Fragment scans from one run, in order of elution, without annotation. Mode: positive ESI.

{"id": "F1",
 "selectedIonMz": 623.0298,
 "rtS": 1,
 "moz": [125.9929,145.0203,188.0132,191.9586,269.0090,287.9541,288.9319,331.9605,351.9599,394.9812,413.9785,414.9907,415.9720,416.9525,455.9918,457.9778,476.0012,515.1806,540.0059,541.0026,558.0212,623.0286],
 "I": [174,174,211,202,174,213,194,147,224,166,233,174,230,302,127,180,147,199,1000,141,246,992]}

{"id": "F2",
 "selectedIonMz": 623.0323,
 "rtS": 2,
 "moz": [103.0086,163.0799,206.9702,246.9209,252.9325,331.9537,335.9515,393.9637,413.9698,415.9706,433.9646,445.8600,455.9958,457.9853,475.9997,477.9861,520.7747,540.0104,558.0147,602.0363,605.4113,623.0291],
 "I": [126,146,132,146,270,201,132,256,97,154,106,134,122,233,304,201,132,1000,260,138,166,815]}

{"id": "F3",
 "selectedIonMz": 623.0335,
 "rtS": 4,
 "moz": [254.9409,267.9410,290.9296,310.9385,331.9487,351.9532,353.9555,393.9684,415.9691,455.9804,457.9922,476.0003,477.9895,540.0056,541.0104,558.0131,623.0359],
 "I": [128,130,94,154,169,99,101,189,165,88,125,261,420,528,323,130,1000]}

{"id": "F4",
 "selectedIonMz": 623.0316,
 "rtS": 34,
 "moz": [210.9672,290.9290,296.9317,311.9732,329.9630,331.9546,353.9544,393.9653,413.9776,415.9785,455.9794,457.0013,475.9929,477.9855,495.9980,540.0052,558.0080,615.2673,623.0302],
 "I": [233,181,244,381,185,181,230,526,278,200,215,259,519,626,263,1000,222,267,915]}

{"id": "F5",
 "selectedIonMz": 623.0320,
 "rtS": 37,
 "moz": [126.0019,182.9698,246.9365,292.9189,351.9688,353.9512,415.9747,455.9827,475.9896,477.9909,540.0057,540.1287,558.0802,623.0311],
 "I": [227,221,221,148,338,136,322,363,218,382,1000,205,281,634]}

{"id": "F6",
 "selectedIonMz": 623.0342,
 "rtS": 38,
 "moz": [99.9976,176.8880,204.9760,250.9195,292.0096,329.9574,331.9545,373.9639,393.9701,413.9769,416.9707,431.0220,455.9916,457.9750,477.9915,505.4457,523.1706,540.0062,541.0031,558.0185,559.0186,623.0345],
 "I": [212,179,281,185,198,286,185,185,182,173,242,187,196,201,642,176,179,548,339,369,286,1000]}

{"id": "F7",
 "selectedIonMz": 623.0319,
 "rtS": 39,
 "moz": [136.0614,189.0943,247.9309,329.9632,330.9647,333.9398,351.9612,372.9414,395.9594,413.9824,415.9654,435.9799,455.9854,475.9880,477.9882,540.0053,541.0142,558.0255,559.0035,623.0323],
 "I": [224,152,136,130,124,142,101,121,189,99,93,101,233,185,412,611,422,126,91,1000]}

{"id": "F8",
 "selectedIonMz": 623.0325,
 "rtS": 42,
 "moz": [97.0890,136.0625,227.1068,256.1418,274.9370,275.0843,287.9407,289.8903,309.9505,323.8137,331.9543,354.9584,382.0894,393.9696,415.9820,436.1170,475.9925,477.9887,493.9944,540.0092,558.0169,623.0309],
 "I": [196,303,181,227,203,160,157,157,157,157,184,184,160,174,234,157,219,401,198,1000,248,783]}

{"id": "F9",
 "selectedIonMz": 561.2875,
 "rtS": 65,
 "moz": [86.1010,101.0723,105.0670,136.0637,173.1316,181.0656,185.1658,186.1674,187.1092,189.0844,197.1259,198.1205,199.0719,213.1612,216.0986,217.1199,244.0930,245.0765,262.1054,331.1216,349.1311,359.1587],
 "I": [329,297,220,246,205,292,1000,398,287,229,391,254,401,698,587,256,427,457,232,307,403,386]}

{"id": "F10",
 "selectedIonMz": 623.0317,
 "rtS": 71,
 "moz": [162.9809,268.9830,300.9218,312.9324,391.9674,394.9682,395.9590,411.9727,413.9745,415.9791,455.9863,474.7590,475.9928,477.9897,491.7923,519.9972,540.0053,540.0621,541.0083,558.0173,597.7419,623.0319],
 "I": [191,191,210,195,201,219,280,198,283,340,237,201,599,845,207,210,1000,246,243,453,201,897]}

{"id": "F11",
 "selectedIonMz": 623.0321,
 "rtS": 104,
 "moz": [105.9894,183.9740,207.9550,274.9327,310.9908,353.9503,373.9630,391.9753,393.9647,413.9784,414.9637,415.9710,455.9840,475.9936,477.9866,478.9893,540.0057,541.0113,541.9986,558.0197,615.3115,623.0324],
 "I": [269,157,147,152,147,150,147,164,217,209,212,347,170,431,277,204,1000,209,147,513,164,718]}

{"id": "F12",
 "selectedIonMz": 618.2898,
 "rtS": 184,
 "moz": [65.9430,84.0484,87.0637,141.1014,159.0907,175.1087,182.2150,186.0885,187.0905,194.0908,217.1208,244.1265,249.1216,254.1700,266.0926,271.9317,272.1778,372.0307,393.9744,475.9935,477.9818,540.0048],
 "I": [287,320,307,1000,287,316,303,385,316,303,303,303,324,299,295,307,365,271,394,492,504,603]}

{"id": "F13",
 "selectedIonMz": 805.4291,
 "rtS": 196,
 "moz": [120.0812,185.1642,228.0964,357.1491,375.1522,429.2346,460.2443,468.2474,470.2251,478.2535,486.2522,515.2888,543.2465,569.2925,570.2943,587.3079,593.2734,656.3213,674.3386,692.3282,787.4198,805.4266],
 "I": [210,465,201,210,198,244,298,196,210,251,205,196,200,298,294,427,484,415,236,196,201,1000]}

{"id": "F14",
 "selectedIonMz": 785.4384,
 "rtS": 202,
 "moz": [136.0803,173.1259,204.1001,226.1175,227.1766,261.1184,262.1065,263.1066,310.2146,328.2228,342.1299,345.1250,359.1565,360.1552,398.1582,409.2777,410.2750,418.2334,427.2852,513.3544,560.2792,785.4464],
 "I": [80,93,83,166,93,117,191,84,168,220,98,85,1000,260,81,366,135,80,116,94,98,144]}

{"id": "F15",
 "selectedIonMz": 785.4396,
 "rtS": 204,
 "moz": [110.0624,187.1067,226.1207,262.1255,282.2149,310.2133,328.2295,344.0884,359.1583,360.1600,369.2254,375.2004,383.2584,409.2751,425.2716,437.2094,441.2003,447.1534,474.1007,563.2526,586.2310,785.4387],
 "I": [91,103,310,105,102,355,95,92,1000,266,118,92,88,211,115,113,88,92,110,88,92,193]}

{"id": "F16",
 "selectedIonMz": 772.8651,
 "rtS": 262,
 "moz": [136.0781,159.0950,185.1772,199.1131,201.1406,203.1009,204.1093,213.1573,250.9603,255.1406,303.1766,306.1650,413.2283,439.3275,508.2872,512.7336,593.2741,609.8012,623.8515,680.3353,709.0875,754.5539],
 "I": [191,157,140,133,131,1000,201,182,138,167,160,138,145,186,153,153,131,155,145,196,136,136]}

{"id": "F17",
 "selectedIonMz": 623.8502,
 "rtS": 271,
 "moz": [170.0626,227.1575,228.1383,255.1502,272.1755,273.1768,283.1521,300.1726,301.1739,501.9163,540.0046,563.0212,563.3232,570.6977,621.5149,622.0303],
 "I": [22,23,21,40,122,37,21,65,38,22,32,20,24,21,21,1000]}

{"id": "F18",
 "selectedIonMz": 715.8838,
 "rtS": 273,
 "moz": [86.0981,115.0368,159.0927,184.0738,203.1039,217.1237,279.8823,300.1154,300.1553,301.1531,328.1852,329.2231,354.2360,371.1837,454.2728,516.2777,525.1638,590.9283,609.0063,644.3757,646.3435,657.3628],
 "I": [124,109,116,111,286,111,118,113,1000,111,164,120,122,116,120,132,111,122,137,122,145,113]}

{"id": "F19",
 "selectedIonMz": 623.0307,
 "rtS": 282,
 "moz": [119.0517,121.9999,125.9927,141.1045,185.9529,340.1946,349.9539,351.9573,359.1652,374.6537,381.1340,393.9667,399.9096,415.9670,457.9746,475.9856,477.9818,513.0306,539.9988,541.0087,602.0211,623.0261],
 "I": [212,266,193,230,184,184,214,290,202,212,248,236,187,236,199,477,490,196,912,269,221,1000]}

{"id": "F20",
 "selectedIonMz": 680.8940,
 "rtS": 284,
 "moz": [79.0851,141.1039,160.0932,170.0628,199.1822,255.1503,272.1797,300.1721,301.1757,303.1771,402.8569,413.2542,414.2634,491.2679,509.2963,526.3561,540.2811,563.3312,605.2156,623.8419,649.3693,680.9026],
 "I": [108,207,110,127,127,117,405,1000,433,117,108,325,187,110,110,173,110,150,108,111,117,300]}

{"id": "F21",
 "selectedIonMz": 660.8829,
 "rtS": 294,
 "moz": [91.1065,141.1066,178.0052,187.0957,199.1827,211.1402,212.1292,227.1755,237.1518,256.8292,262.1593,272.1753,292.8624,296.1937,300.1724,301.1724,309.9048,316.1544,413.2526,413.3129,414.2604,470.2863],
 "I": [150,141,102,116,338,111,118,100,148,113,229,669,100,116,1000,317,100,111,156,100,250,104]}

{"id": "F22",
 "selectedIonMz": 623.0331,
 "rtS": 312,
 "moz": [176.0746,192.0387,204.9761,245.9380,289.9446,311.9557,327.0448,329.9604,337.1184,415.9693,416.9354,420.6849,453.6759,457.9763,475.9823,477.9866,478.9804,522.9843,540.0073,558.0189,584.8749,623.0305],
 "I": [144,174,153,163,142,140,146,202,159,258,206,135,135,273,163,370,142,135,1000,163,144,569]}

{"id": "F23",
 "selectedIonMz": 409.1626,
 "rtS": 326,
 "moz": [131.0067,133.0139,145.0538,147.0381,161.1386,162.0584,164.9295,186.1427,188.9603,202.1342,210.9584,224.0615,245.1560,249.2220,282.9501,299.0213,300.1740,315.0811,315.2292,322.2274,407.0410,409.1634],
 "I": [101,81,98,114,94,63,106,75,77,83,68,75,89,77,75,86,114,65,74,72,84,1000]}

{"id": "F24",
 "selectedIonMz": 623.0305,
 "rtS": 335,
 "moz": [82.9748,168.0081,184.0738,256.9314,268.9993,269.9325,289.9446,347.9711,411.1983,411.9928,415.9666,455.9861,474.0186,477.9843,485.8590,516.3455,540.0023,558.0117,605.6115,621.3051,621.4186,623.0357],
 "I": [144,144,157,121,126,121,128,135,137,126,283,157,130,169,124,135,384,310,124,133,1000,784]}

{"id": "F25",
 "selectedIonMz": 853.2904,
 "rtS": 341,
 "moz": [204.0833,297.1303,310.8156,311.0154,384.1593,387.1730,409.1634,410.1638,410.2194,410.9928,443.1259,451.1895,462.1147,467.1256,468.1187,469.1086,469.1791,469.2397,470.1186,470.3298,750.8619,808.0987],
 "I": [69,70,72,64,82,72,1000,300,177,73,94,68,65,81,74,87,91,76,76,72,68,76]}

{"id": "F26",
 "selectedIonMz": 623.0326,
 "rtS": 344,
 "moz": [97.0108,146.0036,197.1156,222.1377,254.9282,288.9301,311.9503,391.0985,391.9875,393.9730,396.9462,409.1666,415.9670,433.9945,455.9791,477.9859,539.7225,540.0073,558.0131,594.9026,621.4213,623.0314],
 "I": [257,265,257,306,318,298,261,286,282,404,261,1000,380,465,355,449,265,584,298,278,580,808]}

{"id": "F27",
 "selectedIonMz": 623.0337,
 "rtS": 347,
 "moz": [110.0729,120.9090,123.9995,234.8526,282.2792,318.0096,332.9778,351.0371,393.9725,395.9644,397.2391,413.9824,415.0125,415.9754,462.7690,475.9984,483.2688,496.9124,540.0061,558.0095,620.3923,623.0325],
 "I": [221,213,228,213,349,224,260,260,359,484,249,470,281,274,217,317,217,242,1000,779,295,737]}

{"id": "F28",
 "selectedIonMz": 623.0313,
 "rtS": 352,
 "moz": [125.9974,156.0644,235.0596,238.8754,279.3370,287.9608,296.1579,311.0020,351.9723,363.0029,371.9384,378.9677,413.9761,415.9708,455.9810,475.9836,477.9968,486.9637,536.2546,540.0034,620.3994,623.0304],
 "I": [191,168,224,188,230,224,194,220,168,178,214,181,171,214,164,263,266,184,178,625,164,1000]}

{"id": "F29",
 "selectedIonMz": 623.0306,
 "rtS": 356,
 "moz": [101.0200,136.0620,164.9324,180.9054,188.8566,206.9731,226.1165,265.9145,267.9475,272.7159,285.9577,287.9478,304.8902,373.9813,393.9774,455.9934,475.9921,477.9936,540.0045,541.0076,558.0148,623.0301],
 "I": [175,172,189,163,175,289,198,189,186,272,181,181,163,178,272,201,204,238,906,195,223,1000]}

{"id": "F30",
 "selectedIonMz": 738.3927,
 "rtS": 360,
 "moz": [120.0820,173.1039,184.0753,230.1273,246.9114,248.9490,310.2060,331.1342,343.1304,352.2097,352.2604,353.2157,354.2148,360.8927,409.1725,410.1796,453.1884,474.7068,575.0227,660.0399,698.8240,732.9888],
 "I": [52,41,55,41,44,38,48,40,40,1000,97,203,40,38,257,39,45,42,39,41,38,43]}

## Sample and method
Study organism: Homo sapiens
MS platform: maXis
Preparation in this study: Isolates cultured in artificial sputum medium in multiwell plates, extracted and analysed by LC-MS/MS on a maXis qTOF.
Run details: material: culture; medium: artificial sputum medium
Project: CF Strains ASM Media
